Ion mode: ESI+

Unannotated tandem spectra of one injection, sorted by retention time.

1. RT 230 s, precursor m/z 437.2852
strong (>30%): 437.2876 435.2711 435.2382
medium (5-30%): 419.2756 133.0913 377.2184 89.0589
weak (<5%): 249.1489 117.0535 417.2501 435.3229 333.1612 246.1121 218.1450 322.1812 131.0580 298.1548 308.1171

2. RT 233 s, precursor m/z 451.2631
strong (>30%): 451.2659 449.2513
medium (5-30%): 449.2157 335.1833 393.2221 209.0794 245.1371 448.7411 177.1116 433.2574 335.1539 261.1741 448.2951 351.2216 336.1930 375.2206 251.1276 394.2272

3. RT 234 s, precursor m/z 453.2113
strong (>30%): 451.2660 453.2116
medium (5-30%): 335.1821 433.2547 251.1275 166.0956 393.2278 209.0768 450.2467 336.1919 245.1392 113.0581
weak (<5%): 164.1142 309.1744 125.0964 291.1570 232.1331 338.0689

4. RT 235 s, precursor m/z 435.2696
strong (>30%): 435.2701
medium (5-30%): 433.2495 377.2350
weak (<5%): 417.2649 257.1487 227.1256 275.1562 133.0878 319.1552 335.1937 401.2103 231.1226 253.1063 377.2068 209.1190 336.1847 417.2129 99.0413

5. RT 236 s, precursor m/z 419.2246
strong (>30%): 401.2212 231.1237 245.1389 213.1097 417.2282 227.1265
medium (5-30%): 189.1183 125.0949 383.2075 147.0775 157.0839 175.0966 261.1200 83.0832 361.1892 417.2877 133.0840 402.2260

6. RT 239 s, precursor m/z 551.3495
strong (>30%): 549.3054 133.0841
medium (5-30%): 177.1113 549.3784 89.0594 155.0963 321.1722 349.1844 548.2964 146.0986 221.1265 163.0677 386.1961 309.1684 124.0804 175.1141 291.1558 533.3033

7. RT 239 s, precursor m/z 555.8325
strong (>30%): 133.0851 221.1369 146.0958 177.1121 553.3311 80.0535
medium (5-30%): 199.1271 89.0588 212.1342 102.0669 554.2885 207.1034 237.1409 111.0720 155.0945 164.1028 554.3172 168.1075

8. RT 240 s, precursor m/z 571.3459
strong (>30%): 133.0876 569.3026 102.0653 569.2632 89.0603 80.0562
medium (5-30%): 188.1025 155.0999 210.1195 177.1129 568.3392 253.1469 283.1470 101.0614 195.1032 421.2915 123.0400 349.1908

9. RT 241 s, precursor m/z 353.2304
strong (>30%): 353.2277
medium (5-30%): 351.2139
weak (<5%): 351.1766 317.2112 319.1889 193.0928 333.1923 284.1584 335.2197 227.1028 248.0921 177.1278 184.0844 221.1552 301.1288 316.2323 171.1116 203.1190

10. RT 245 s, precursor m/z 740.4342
strong (>30%): 184.0738 740.4332
medium (5-30%): 738.3936 737.4061 582.3149 235.0714 411.2309 224.1262 738.4537 688.4410 367.2042 225.1247 259.1101 433.2463 413.2481 151.0736 296.1002 298.1250

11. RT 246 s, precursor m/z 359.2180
strong (>30%): 341.2133 343.2357 257.1588 249.1455 289.1049 148.1180 209.1478 233.0999 119.0817 145.1084 198.1503 262.1200 189.1147 325.2392 357.2031 154.0801 279.1913 287.1999

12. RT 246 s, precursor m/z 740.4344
strong (>30%): 184.0724 740.4330
medium (5-30%): 185.0768 124.9983 722.4315 405.2251 389.1640 737.4625 167.0707 738.4325 359.2193 401.1987 462.2491 589.3413 276.1122 367.1281 685.3001 697.3045
